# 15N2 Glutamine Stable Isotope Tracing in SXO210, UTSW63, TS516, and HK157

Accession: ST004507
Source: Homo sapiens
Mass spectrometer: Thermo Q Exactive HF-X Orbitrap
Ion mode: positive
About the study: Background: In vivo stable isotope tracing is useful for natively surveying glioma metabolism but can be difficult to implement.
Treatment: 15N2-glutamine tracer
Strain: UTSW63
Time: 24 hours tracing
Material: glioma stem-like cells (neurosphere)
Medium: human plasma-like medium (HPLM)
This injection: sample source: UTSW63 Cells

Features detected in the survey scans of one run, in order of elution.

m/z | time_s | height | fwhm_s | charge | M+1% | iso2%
278.950 | 361 | 2.5e4 | 25 | - | - | -
199.000 | 362 | 4.7e4 | 20 | - | - | -
150.026 | 362 | 3.6e4 | 4 | - | - | -
120.102 | 362 | 2.9e4 | 12 | - | - | -
89.115 | 362 | 2.3e4 | 21 | - | - | -
198.988 | 362 | 2.2e4 | 26 | - | - | -
160.045 | 362 | 2.0e4 | 38 | - | - | -
252.170 | 364 | 5.1e4 | 68 | - | - | -
403.178 | 364 | 2.3e4 | 14 | - | - | -
165.054 | 364 | 2.2e4 | 12 | - | - | -
152.055 | 365 | 2.1e4 | 12 | - | - | -
159.091 | 366 | 3.1e4 | 9 | - | - | -
242.878 | 366 | 2.2e4 | 11 | - | - | -
294.928 | 366 | 2.1e4 | 8 | - | - | -
249.060 | 367 | 1.2e5 | 11 | 1 | 12 | -
144.080 | 367 | 3.5e4 | 12 | - | - | -
281.008 | 367 | 2.7e4 | 11 | - | - | -
265.034 | 368 | 7.8e4 | 12 | - | - | -
118.065 | 368 | 4.8e4 | 8 | - | - | -
161.164 | 368 | 2.4e4 | 21 | - | - | -
258.852 | 368 | 2.1e4 | 13 | - | - | -
135.002 | 369 | 9.6e4 | 7 | - | - | -
156.113 | 369 | 9.2e4 | 47 | - | - | -
114.054 | 369 | 8.9e4 | 8 | - | - | -
146.059 | 369 | 6.6e4 | 12 | - | - | -
277.013 | 369 | 3.4e4 | 7 | - | - | -
150.976 | 369 | 2.9e4 | 6 | - | - | -
195.011 | 369 | 2.7e4 | 8 | - | - | -
144.895 | 369 | 2.3e4 | 26 | - | - | -
287.016 | 369 | 2.2e4 | 8 | - | - | -
133.031 | 371 | 8.9e4 | 7 | - | - | -
372.099 | 371 | 3.5e4 | 16 | - | - | -
194.022 | 371 | 2.7e4 | 8 | - | - | -
216.993 | 371 | 2.5e4 | 5 | - | - | -
449.112 | 371 | 2.3e4 | 14 | - | - | -
75.056 | 372 | 5.0e4 | 8 | - | - | -
360.956 | 372 | 3.5e4 | 7 | - | - | -
90.074 | 372 | 2.4e4 | 27 | - | - | -
310.200 | 372 | 1.8e4 | 19 | - | - | -
224.843 | 373 | 5.7e4 | 7 | - | - | -
144.923 | 373 | 2.3e4 | 14 | - | - | -
96.927 | 374 | 4.5e4 | 37 | - | - | -
348.867 | 374 | 4.4e4 | 39 | - | - | -
364.841 | 374 | 3.2e4 | 28 | - | - | -
419.314 | 374 | 3.0e4 | 21 | - | - | -
178.035 | 374 | 2.7e4 | 22 | - | - | -
308.849 | 374 | 2.0e4 | 22 | - | - | -
79.989 | 375 | 2.3e5 | 103 | - | - | -
176.875 | 375 | 1.8e5 | 44 | - | - | -
316.079 | 375 | 5.0e4 | 27 | - | - | -
272.124 | 375 | 2.6e4 | 7 | - | - | -
240.094 | 375 | 2.2e4 | 28 | - | - | -
375.860 | 375 | 2.2e4 | 12 | - | - | -
494.765 | 375 | 1.9e4 | 7 | - | - | -
162.899 | 376 | 1.7e5 | 60 | - | - | -
136.940 | 376 | 1.7e5 | 37 | - | - | -
166.054 | 376 | 8.3e4 | 34 | - | - | -
162.129 | 376 | 3.8e4 | 15 | - | - | -
249.000 | 376 | 3.6e4 | 14 | - | - | -
250.948 | 376 | 3.0e4 | 25 | - | - | -
273.973 | 376 | 2.7e4 | 11 | - | - | -
119.119 | 376 | 2.1e4 | 13 | - | - | -
118.099 | 378 | 4.4e4 | 12 | - | - | -
118.119 | 378 | 3.8e4 | 6 | - | - | -
356.855 | 378 | 3.7e4 | 18 | - | - | -
118.115 | 378 | 3.7e4 | 7 | - | - | -
302.973 | 378 | 3.3e4 | 14 | - | - | -
118.130 | 378 | 3.0e4 | 9 | - | - | -
218.942 | 379 | 3.4e4 | 32 | - | - | -
118.126 | 379 | 2.9e4 | 13 | - | - | -
191.022 | 379 | 2.7e4 | 21 | - | - | -
145.097 | 379 | 2.6e4 | 30 | - | - | -
126.022 | 379 | 2.2e4 | 13 | - | - | -
214.983 | 379 | 1.9e4 | 8 | - | - | -
98.060 | 379 | 1.9e4 | 29 | - | - | -
388.802 | 380 | 4.7e4 | 21 | - | - | -
274.909 | 380 | 3.7e4 | 29 | - | - | -
188.175 | 380 | 3.6e4 | 19 | - | - | -
341.016 | 380 | 3.3e4 | 21 | - | - | -
352.967 | 380 | 2.4e4 | 19 | - | - | -
324.823 | 380 | 1.9e4 | 33 | - | - | -
250.891 | 381 | 1.7e5 | 55 | - | - | -
278.954 | 381 | 9.7e4 | 27 | - | - | -
353.115 | 381 | 8.2e4 | 7 | - | - | -
282.838 | 381 | 8.0e4 | 19 | - | - | -
268.863 | 381 | 2.9e4 | 23 | - | - | -
282.888 | 381 | 2.5e4 | 26 | - | - | -
202.891 | 381 | 2.5e4 | 15 | - | - | -
286.941 | 381 | 2.5e4 | 30 | - | - | -
346.977 | 381 | 2.2e4 | 14 | - | - | -
267.998 | 381 | 1.9e4 | 12 | - | - | -
332.893 | 382 | 4.5e4 | 18 | - | - | -
264.975 | 382 | 3.2e4 | 22 | - | - | -
145.930 | 382 | 2.9e4 | 11 | - | - | -
82.537 | 382 | 2.7e4 | 21 | - | - | -
200.042 | 382 | 2.5e4 | 25 | - | - | -
202.968 | 384 | 7.9e4 | 52 | - | - | -
372.828 | 384 | 5.5e4 | 16 | - | - | -
178.873 | 384 | 4.4e4 | 37 | - | - | -
282.896 | 384 | 4.3e4 | 55 | - | - | -
72.044 | 384 | 3.0e4 | 11 | - | - | -
340.880 | 384 | 2.9e4 | 20 | - | - | -
304.898 | 384 | 2.8e4 | 21 | - | - | -
294.928 | 384 | 2.7e4 | 13 | - | - | -
244.932 | 384 | 2.7e4 | 12 | - | - | -
109.101 | 384 | 2.6e4 | 33 | - | - | -
144.959 | 384 | 2.5e4 | 29 | - | - | -
276.879 | 384 | 2.3e4 | 30 | - | - | -
224.062 | 384 | 2.0e4 | 8 | - | - | -
201.071 | 385 | 7.6e4 | 34 | - | - | -
322.831 | 385 | 3.9e4 | 29 | - | - | -
412.821 | 385 | 2.4e4 | 26 | - | - | -
466.139 | 385 | 2.0e4 | 6 | - | - | -
428.794 | 385 | 2.0e4 | 7 | - | - | -
342.908 | 386 | 2.4e4 | 11 | - | - | -
375.097 | 386 | 2.0e4 | 9 | - | - | -
120.966 | 387 | 1.8e5 | 63 | - | - | -
162.013 | 387 | 4.4e4 | 9 | - | - | -
98.060 | 387 | 3.1e4 | 15 | - | - | -
400.892 | 387 | 2.6e4 | 14 | - | - | -
164.128 | 387 | 1.8e4 | 14 | - | - | -
224.844 | 388 | 9.4e4 | 6 | - | - | -
116.068 | 388 | 9.3e4 | 8 | - | - | -
184.062 | 388 | 7.0e4 | 34 | - | - | -
195.120 | 388 | 3.5e4 | 21 | - | - | -
217.048 | 388 | 1.8e4 | 36 | - | - | -
72.081 | 389 | 1.9e5 | 11 | 1 | 12 | -
162.049 | 389 | 9.9e4 | 7 | - | - | -
220.042 | 389 | 8.1e4 | 7 | - | - | -
200.026 | 389 | 7.9e4 | 8 | - | - | -
83.060 | 389 | 6.4e4 | 9 | - | - | -
102.034 | 389 | 5.5e4 | 7 | - | - | -
242.961 | 389 | 4.5e4 | 28 | - | - | -
139.122 | 389 | 2.8e4 | 16 | - | - | -
314.145 | 389 | 2.8e4 | 33 | - | - | -
198.159 | 389 | 2.5e4 | 13 | - | - | -
89.079 | 389 | 2.3e4 | 20 | - | - | -
163.053 | 389 | 2.3e4 | 14 | - | - | -
363.974 | 389 | 2.1e4 | 7 | - | - | -
333.996 | 389 | 2.1e4 | 7 | - | - | -
483.074 | 389 | 1.9e4 | 20 | - | - | -
176.008 | 391 | 2.2e5 | 7 | - | - | -
70.065 | 391 | 1.6e5 | 7 | - | - | -
216.000 | 391 | 9.7e4 | 8 | - | - | -
71.068 | 391 | 7.3e4 | 7 | - | - | -
214.038 | 391 | 7.0e4 | 7 | - | - | -
239.087 | 391 | 6.8e4 | 7 | - | - | -
89.107 | 391 | 5.6e4 | 9 | - | - | -
261.069 | 391 | 5.1e4 | 6 | - | - | -
318.023 | 391 | 4.9e4 | 6 | - | - | -
198.060 | 391 | 4.8e4 | 7 | - | - | -
277.046 | 391 | 4.5e4 | 7 | - | - | -
258.010 | 391 | 4.3e4 | 8 | - | - | -
321.964 | 391 | 4.2e4 | 6 | - | - | -
146.165 | 391 | 4.1e4 | 25 | - | - | -
216.867 | 391 | 3.1e4 | 36 | - | - | -
223.080 | 391 | 2.9e4 | 69 | - | - | -
337.937 | 391 | 2.8e4 | 6 | - | - | -
322.909 | 391 | 2.6e4 | 15 | - | - | -
225.051 | 391 | 2.1e4 | 8 | - | - | -
77.622 | 391 | 2.1e4 | 16 | - | - | -
77.577 | 391 | 2.1e4 | 41 | - | - | -
296.101 | 391 | 2.0e4 | 11 | - | - | -
204.044 | 391 | 2.0e4 | 26 | - | - | -
98.975 | 392 | 9.4e4 | 30 | - | - | -
269.017 | 392 | 7.4e4 | 11 | - | - | -
73.076 | 392 | 7.2e4 | 29 | - | - | -
191.982 | 392 | 6.1e4 | 6 | - | - | -
302.045 | 392 | 5.6e4 | 8 | - | - | -
224.846 | 392 | 5.3e4 | 4 | - | - | -
117.067 | 392 | 4.9e4 | 9 | - | - | -
110.071 | 392 | 4.9e4 | 8 | - | - | -
252.048 | 392 | 4.8e4 | 13 | - | - | -
242.037 | 392 | 4.7e4 | 6 | - | - | -
87.091 | 392 | 3.9e4 | 11 | - | - | -
248.004 | 392 | 3.7e4 | 13 | - | - | -
157.097 | 392 | 3.1e4 | 7 | - | - | -
403.909 | 392 | 2.8e4 | 7 | - | - | -
115.050 | 392 | 2.3e4 | 6 | - | - | -
196.003 | 392 | 2.2e4 | 64 | - | - | -
76.075 | 392 | 2.2e4 | 11 | - | - | -
448.115 | 393 | 5.4e4 | 11 | - | - | -
73.076 | 393 | 4.3e4 | 34 | - | - | -
274.273 | 393 | 2.2e4 | 13 | - | - | -
153.090 | 393 | 1.9e4 | 26 | - | - | -
74.097 | 394 | 1.3e5 | 16 | - | - | -
188.091 | 394 | 5.8e4 | 45 | - | - | -
241.154 | 394 | 5.6e4 | 12 | - | - | -
266.922 | 394 | 4.6e4 | 28 | - | - | -
111.039 | 394 | 3.1e4 | 14 | - | - | -
130.049 | 394 | 2.9e4 | 25 | - | - | -
306.857 | 395 | 7.2e4 | 6 | - | - | -
250.948 | 395 | 3.1e4 | 22 | - | - | -
174.013 | 395 | 2.7e4 | 5 | - | - | -
144.895 | 395 | 2.1e4 | 42 | - | - | -
224.127 | 395 | 1.9e4 | 13 | - | - | -
206.066 | 398 | 3.2e4 | 36 | - | - | -
115.086 | 398 | 2.5e4 | 11 | - | - | -
357.001 | 398 | 2.1e4 | 11 | - | - | -
239.037 | 399 | 6.9e4 | 7 | - | - | -
339.035 | 399 | 6.1e4 | 7 | - | - | -
118.068 | 399 | 3.5e4 | 30 | - | - | -
81.987 | 399 | 1.9e4 | 30 | - | - | -
559.122 | 400 | 5.6e4 | 7 | - | - | -
405.006 | 400 | 5.5e4 | 9 | - | - | -
321.024 | 400 | 5.5e4 | 11 | - | - | -
80.954 | 400 | 4.4e4 | 22 | - | - | -
389.032 | 400 | 4.1e4 | 8 | - | - | -
90.976 | 400 | 2.7e4 | 12 | - | - | -
387.053 | 400 | 2.6e4 | 6 | - | - | -
352.967 | 400 | 2.5e4 | 9 | - | - | -
324.095 | 400 | 2.3e4 | 6 | - | - | -
315.016 | 401 | 1.5e5 | 8 | - | - | -
365.071 | 401 | 7.8e4 | 8 | - | - | -
499.184 | 401 | 7.6e4 | 6 | - | - | -
131.129 | 401 | 6.2e4 | 32 | - | - | -
336.998 | 401 | 5.3e4 | 8 | - | - | -
323.061 | 401 | 5.1e4 | 8 | - | - | -
302.113 | 401 | 5.1e4 | 7 | - | - | -
384.020 | 401 | 4.9e4 | 6 | - | - | -
343.077 | 401 | 4.8e4 | 7 | - | - | -
543.149 | 401 | 4.5e4 | 7 | - | - | -
365.059 | 401 | 3.9e4 | 8 | - | - | -
318.078 | 401 | 3.7e4 | 11 | - | - | -
138.027 | 401 | 3.5e4 | 33 | - | - | -
381.032 | 401 | 3.4e4 | 8 | - | - | -
420.980 | 401 | 3.3e4 | 8 | - | - | -
463.035 | 401 | 3.0e4 | 6 | - | - | -
447.061 | 401 | 2.4e4 | 6 | - | - | -
487.008 | 401 | 2.3e4 | 8 | - | - | -
84.911 | 401 | 2.2e4 | 33 | - | - | -
383.216 | 401 | 2.1e4 | 12 | - | - | -
359.055 | 402 | 6.5e4 | 8 | - | - | -
521.166 | 402 | 5.4e4 | 8 | - | - | -
381.045 | 402 | 5.2e4 | 9 | - | - | -
368.046 | 402 | 3.9e4 | 8 | - | - | -
218.942 | 402 | 3.5e4 | 16 | - | - | -
302.100 | 402 | 3.4e4 | 7 | - | - | -
274.273 | 402 | 3.1e4 | 9 | - | - | -
90.074 | 402 | 2.3e4 | 7 | - | - | -
378.983 | 402 | 2.2e4 | 8 | - | - | -
193.118 | 402 | 2.0e4 | 8 | - | - | -
342.907 | 402 | 2.0e4 | 12 | - | - | -
120.966 | 403 | 1.8e5 | 19 | - | - | -
147.091 | 403 | 9.2e4 | 19 | - | - | -
206.027 | 403 | 8.0e4 | 27 | - | - | -
112.978 | 403 | 6.5e4 | 16 | - | - | -
226.987 | 403 | 3.2e4 | 21 | - | - | -
300.861 | 403 | 2.9e4 | 26 | - | - | -
165.011 | 403 | 2.6e4 | 14 | - | - | -
346.977 | 403 | 2.1e4 | 15 | - | - | -
270.147 | 403 | 2.0e4 | 7 | - | - | -
143.994 | 403 | 1.9e4 | 11 | - | - | -
262.981 | 405 | 2.0e5 | 20 | - | - | -
262.977 | 405 | 1.3e5 | 19 | - | - | -
94.045 | 405 | 9.9e4 | 34 | - | - | -
222.054 | 405 | 8.4e4 | 15 | - | - | -
199.998 | 405 | 4.4e4 | 23 | - | - | -
274.909 | 405 | 3.6e4 | 23 | - | - | -
229.154 | 405 | 3.0e4 | 13 | - | - | -
202.891 | 405 | 2.1e4 | 12 | - | - | -
131.117 | 405 | 2.0e4 | 19 | - | - | -
180.086 | 405 | 1.8e4 | 8 | - | - | -
266.864 | 406 | 1.7e5 | 18 | - | - | -
158.012 | 406 | 1.6e5 | 50 | - | - | -
222.004 | 406 | 1.5e5 | 20 | - | - | -
124.024 | 406 | 1.2e5 | 47 | 1 | 18 | -
329.005 | 406 | 9.6e4 | 20 | - | - | -
202.968 | 406 | 8.3e4 | 14 | - | - | -
142.034 | 406 | 8.1e4 | 15 | - | - | -
168.945 | 406 | 7.4e4 | 59 | - | - | -
230.185 | 406 | 7.3e4 | 11 | - | - | -
102.034 | 406 | 6.6e4 | 9 | - | - | -
185.021 | 406 | 4.4e4 | 13 | - | - | -
368.941 | 406 | 4.4e4 | 12 | - | - | -
224.087 | 406 | 3.9e4 | 12 | - | - | -
360.955 | 406 | 3.6e4 | 39 | - | - | -
302.915 | 406 | 3.3e4 | 11 | - | - | -
107.085 | 406 | 2.9e4 | 7 | - | - | -
294.928 | 406 | 2.7e4 | 26 | - | - | -
136.940 | 407 | 1.6e5 | 16 | - | - | -
154.004 | 407 | 1.2e5 | 16 | - | - | -
206.077 | 407 | 1.1e5 | 16 | - | - | -
105.042 | 407 | 9.2e4 | 38 | - | - | -
186.995 | 407 | 8.4e4 | 18 | - | - | -
318.946 | 407 | 5.6e4 | 13 | - | - | -
263.060 | 407 | 5.0e4 | 19 | - | - | -
161.092 | 407 | 4.7e4 | 7 | - | - | -
302.973 | 407 | 3.7e4 | 14 | - | - | -
360.957 | 407 | 3.6e4 | 11 | - | - | -
184.045 | 407 | 3.3e4 | 22 | - | - | -
138.938 | 407 | 3.2e4 | 15 | - | - | -
200.067 | 407 | 2.9e4 | 5 | - | - | -
426.985 | 407 | 2.7e4 | 15 | - | - | -
400.890 | 407 | 2.4e4 | 13 | - | - | -
82.537 | 407 | 2.1e4 | 6 | - | - | -
285.870 | 407 | 2.0e4 | 27 | - | - | -
247.003 | 408 | 2.1e5 | 22 | 1 | 17 | 12
184.919 | 408 | 1.5e5 | 59 | - | - | -
200.893 | 408 | 1.3e5 | 55 | - | - | -
180.978 | 408 | 1.2e5 | 15 | - | - | -
290.883 | 408 | 6.8e4 | 29 | - | - | -
176.139 | 408 | 5.4e4 | 22 | - | - | -
96.044 | 408 | 3.9e4 | 39 | - | - | -
278.950 | 408 | 3.8e4 | 8 | - | - | -
200.022 | 408 | 3.8e4 | 19 | - | - | -
324.823 | 408 | 3.7e4 | 11 | - | - | -
146.018 | 408 | 2.9e4 | 78 | - | - | -
314.145 | 408 | 2.9e4 | 9 | - | - | -
340.881 | 408 | 2.4e4 | 18 | - | - | -
98.060 | 408 | 2.1e4 | 21 | - | - | -
110.060 | 408 | 2.1e4 | 25 | - | - | -
189.969 | 408 | 2.1e4 | 33 | - | - | -
109.101 | 408 | 2.0e4 | 23 | - | - | -
296.101 | 408 | 2.0e4 | 18 | - | - | -
105.995 | 408 | 2.0e4 | 14 | - | - | -
185.058 | 409 | 7.9e4 | 15 | - | - | -
234.917 | 409 | 6.9e4 | 13 | - | - | -
184.094 | 409 | 4.6e4 | 8 | - | - | -
286.995 | 409 | 3.8e4 | 8 | - | - | -
163.109 | 409 | 3.6e4 | 7 | - | - | -
164.066 | 409 | 3.5e4 | 14 | - | - | -
144.960 | 409 | 2.4e4 | 29 | - | - | -
372.886 | 409 | 2.2e4 | 9 | - | - | -
164.128 | 409 | 2.2e4 | 19 | - | - | -
352.967 | 409 | 2.0e4 | 12 | - | - | -
334.920 | 409 | 1.9e4 | 40 | - | - | -
196.952 | 409 | 1.9e4 | 13 | - | - | -
85.028 | 409 | 1.9e4 | 22 | - | - | -
344.979 | 410 | 8.9e4 | 18 | - | - | -
126.055 | 410 | 2.9e4 | 51 | - | - | -
286.942 | 410 | 1.9e4 | 18 | - | - | -
168.051 | 410 | 1.9e4 | 15 | - | - | -
126.021 | 410 | 1.9e4 | 13 | - | - | -
118.064 | 412 | 3.4e4 | 22 | - | - | -
103.039 | 412 | 3.1e4 | 11 | - | - | -
351.842 | 412 | 2.9e4 | 27 | - | - | -
279.974 | 412 | 2.2e4 | 8 | - | - | -
205.943 | 412 | 2.1e4 | 32 | - | - | -
331.003 | 412 | 1.9e4 | 14 | - | - | -
226.044 | 413 | 1.4e5 | 8 | - | - | -
119.049 | 413 | 6.8e4 | 8 | - | - | -
224.842 | 413 | 5.7e4 | 20 | - | - | -
147.044 | 413 | 4.4e4 | 8 | - | - | -
258.852 | 413 | 2.7e4 | 11 | - | - | -
165.012 | 413 | 1.9e4 | 13 | - | - | -
123.044 | 414 | 1.2e5 | 7 | - | - | -
242.018 | 414 | 7.9e4 | 8 | - | - | -
264.000 | 414 | 3.8e4 | 6 | - | - | -
78.956 | 414 | 3.1e4 | 15 | - | - | -
257.992 | 414 | 2.8e4 | 5 | - | - | -
118.064 | 414 | 2.6e4 | 7 | - | - | -
432.084 | 414 | 1.9e4 | 19 | - | - | -
308.849 | 414 | 1.9e4 | 25 | - | - | -
165.054 | 415 | 1.8e5 | 7 | 1 | 10 | -
95.049 | 415 | 3.2e4 | 11 | - | - | -
241.091 | 415 | 1.9e4 | 8 | - | - | -
90.074 | 416 | 2.7e4 | 12 | - | - | -
420.831 | 416 | 2.1e4 | 18 | - | - | -
89.079 | 417 | 1.9e4 | 19 | - | - | -
129.065 | 420 | 6.6e4 | 20 | - | - | -
130.086 | 420 | 4.9e4 | 20 | - | - | -
158.081 | 420 | 3.2e4 | 7 | - | - | -
338.883 | 421 | 6.6e4 | 34 | - | - | -
112.075 | 421 | 4.3e4 | 9 | - | - | -
182.092 | 422 | 8.0e4 | 8 | - | - | -
147.076 | 422 | 7.3e4 | 21 | - | - | -
195.122 | 422 | 2.1e4 | 11 | - | - | -
220.055 | 422 | 2.0e4 | 6 | - | - | -
247.078 | 423 | 3.6e4 | 8 | - | - | -
127.050 | 423 | 2.0e4 | 9 | - | - | -
322.908 | 425 | 6.9e4 | 8 | - | - | -
278.902 | 425 | 2.5e4 | 34 | - | - | -
304.898 | 426 | 6.9e4 | 35 | - | - | -
319.876 | 426 | 2.7e4 | 8 | - | - | -
122.084 | 426 | 2.2e4 | 8 | - | - | -
179.063 | 426 | 2.1e4 | 9 | - | - | -
298.943 | 426 | 2.0e4 | 9 | - | - | -
198.973 | 427 | 8.1e4 | 6 | - | - | -
155.010 | 427 | 4.3e4 | 5 | - | - | -
214.947 | 428 | 6.8e4 | 5 | - | - | -
174.032 | 428 | 5.4e4 | 16 | - | - | -
167.110 | 428 | 2.5e4 | 8 | - | - | -
303.902 | 428 | 2.2e4 | 12 | - | - | -
106.086 | 429 | 5.4e4 | 36 | - | - | -
149.023 | 430 | 2.4e5 | 19 | - | - | -
198.080 | 430 | 1.2e5 | 8 | - | - | -
198.071 | 430 | 1.0e5 | 6 | - | - | -
198.102 | 430 | 9.4e4 | 9 | - | - | -
208.169 | 430 | 6.1e4 | 14 | - | - | -
189.073 | 430 | 4.7e4 | 13 | - | - | -
113.070 | 430 | 4.7e4 | 32 | - | - | -
321.992 | 430 | 3.0e4 | 6 | - | - | -
72.044 | 430 | 2.9e4 | 43 | - | - | -
398.849 | 430 | 2.7e4 | 16 | - | - | -
424.001 | 430 | 2.2e4 | 16 | - | - | -
94.065 | 430 | 2.0e4 | 21 | - | - | -
395.169 | 432 | 2.1e5 | 6 | - | - | -
113.107 | 432 | 1.6e5 | 31 | - | - | -
417.151 | 432 | 1.3e5 | 6 | - | - | -
